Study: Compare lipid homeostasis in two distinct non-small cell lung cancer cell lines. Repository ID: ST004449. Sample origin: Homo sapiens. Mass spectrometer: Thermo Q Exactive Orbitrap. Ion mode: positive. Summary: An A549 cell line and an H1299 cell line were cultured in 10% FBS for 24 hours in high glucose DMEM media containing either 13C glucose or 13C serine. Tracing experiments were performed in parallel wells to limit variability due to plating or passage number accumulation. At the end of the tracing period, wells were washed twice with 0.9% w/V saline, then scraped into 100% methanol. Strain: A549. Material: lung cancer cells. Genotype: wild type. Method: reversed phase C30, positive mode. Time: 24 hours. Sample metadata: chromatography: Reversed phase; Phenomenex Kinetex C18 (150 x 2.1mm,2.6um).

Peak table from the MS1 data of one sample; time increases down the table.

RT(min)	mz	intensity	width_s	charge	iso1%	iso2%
16.51	859.5950	2.3e5	10	-	-	-
16.51	646.6339	2.0e5	28	-	-	-
16.54	856.5863	8.5e5	9	1	54	23
16.54	493.4728	2.6e5	15	-	-	-
16.54	279.0932	2.4e5	60	1	24	-
16.55	752.5195	2.5e5	15	1	52	-
16.57	368.3885	8.6e5	10	1	23	-
16.57	271.2200	4.2e5	177	-	-	-
16.57	578.5138	1.9e5	17	-	-	-
16.58	697.5868	4.8e5	9	1	44	-
16.58	253.0777	2.0e5	49	-	-	-
16.60	599.5034	3.7e5	7	-	-	-
16.60	695.5789	3.1e5	10	1	70	-
16.60	904.5902	2.8e5	7	-	-	-
16.60	792.5539	2.4e5	7	1	55	-
16.61	602.5136	4.4e5	8	1	43	-
16.61	907.5972	2.8e5	11	1	69	29
16.61	862.5429	2.0e5	4	-	-	-
16.63	407.2832	6.9e5	201	-	-	-
16.63	724.5065	6.4e5	9	1	54	-
16.63	738.5072	5.1e5	7	1	55	-
16.63	600.5065	2.5e5	6	-	-	-
16.64	617.4814	3.1e5	7	-	-	-
16.64	930.6063	3.0e5	10	1	79	38
16.64	935.6233	2.6e5	10	-	-	-
16.64	623.3856	2.4e5	9	-	-	-
16.65	630.5360	4.3e5	9	-	-	-
16.65	259.1538	3.1e5	134	-	-	-
16.65	645.5126	2.7e5	6	-	-	-
16.65	626.5226	2.7e5	9	-	-	-
16.65	659.5278	2.6e5	7	-	-	-
16.65	907.5307	2.1e5	11	-	-	-
16.65	627.5258	2.0e5	10	-	-	-
16.67	888.5591	4.8e5	9	-	-	-
16.68	933.6170	7.7e5	9	1	62	-
16.68	910.5416	5.3e5	9	1	64	28
16.68	704.5616	2.8e5	8	-	-	-
16.68	902.5749	2.0e5	9	1	54	-
16.70	695.5320	6.7e5	9	1	61	36
16.70	703.5621	3.2e5	9	-	-	-
16.71	651.6400	1.2e6	11	1	43	-
16.71	905.5865	6.2e5	9	1	39	-
16.71	625.5191	6.1e5	9	-	-	-
16.71	700.5512	4.1e5	9	-	-	-
16.71	698.5446	3.2e5	8	-	-	-
16.71	889.5625	2.9e5	8	1	69	-
16.71	369.3472	2.8e5	56	-	-	-
16.71	705.5632	2.6e5	9	-	-	-
16.71	653.5982	2.3e5	13	-	-	-
16.71	371.2043	2.3e5	18	-	-	-
16.71	818.5694	2.2e5	9	1	51	-
16.71	932.5232	2.1e5	7	-	-	-
16.73	895.6479	1.0e6	48	1	62	-
16.73	875.6785	4.2e5	33	1	60	-
16.73	792.7383	3.5e5	31	-	-	-
16.73	329.1592	2.9e5	63	-	-	-
16.73	699.5478	2.8e5	9	-	-	-
16.73	739.7033	2.6e5	10	-	-	-
16.73	498.4710	2.1e5	65	-	-	-
16.74	791.5908	9.1e5	9	1	70	-
16.74	790.5872	8.6e5	9	-	-	-
16.74	794.6012	4.7e5	9	-	-	-
16.76	788.5804	5.8e5	9	-	-	-
16.76	795.6045	5.7e5	10	1	52	55
16.77	789.5830	6.9e5	9	-	-	-
16.77	282.2789	4.0e5	195	-	-	-
16.77	965.9127	2.0e5	27	-	-	-
16.78	793.5973	8.8e5	10	-	-	-
16.78	512.3008	3.5e5	82	-	-	-
16.78	802.5352	2.2e5	10	1	56	-
16.78	790.7247	2.2e5	9	-	-	-
16.81	714.5777	2.9e5	5	-	-	-
16.83	513.5369	7.4e5	7	1	30	-
16.83	692.5935	6.7e5	7	-	-	-
16.83	531.5474	4.1e5	7	1	40	-
16.83	738.6580	3.1e5	8	1	43	-
16.83	1408.1757	2.6e5	5	-	-	-
16.83	327.0778	2.4e5	8	-	-	-
16.83	674.5854	2.1e5	8	-	-	-
16.84	638.4336	3.0e5	4	1	45	-
16.84	666.4653	2.2e5	8	-	-	-
16.88	610.5769	4.1e5	8	1	38	-
16.88	664.5291	3.1e5	12	-	-	-
16.88	389.0645	3.0e5	39	-	-	-
16.88	667.5379	2.8e5	13	1	53	-
16.90	768.5546	8.3e5	9	1	48	17
16.90	1215.7482	8.0e5	7	1	94	49
16.90	771.5633	4.7e5	9	1	41	-
16.90	1199.7752	4.5e5	6	1	61	-
16.90	481.4726	4.0e5	21	-	-	-
16.91	541.3353	4.0e5	48	-	-	-
16.91	740.5202	3.9e5	19	-	-	-
16.91	1221.8327	3.2e5	6	-	-	-
16.91	1208.8334	2.9e5	7	1	79	-
16.91	1236.8626	2.2e5	6	-	-	-
16.93	729.6488	7.6e5	8	-	-	-
16.93	741.5181	5.6e5	8	1	40	-
16.93	463.3894	2.7e5	135	-	-	-
16.93	225.1961	2.6e5	149	-	-	-
16.93	750.5462	2.0e5	6	-	-	-
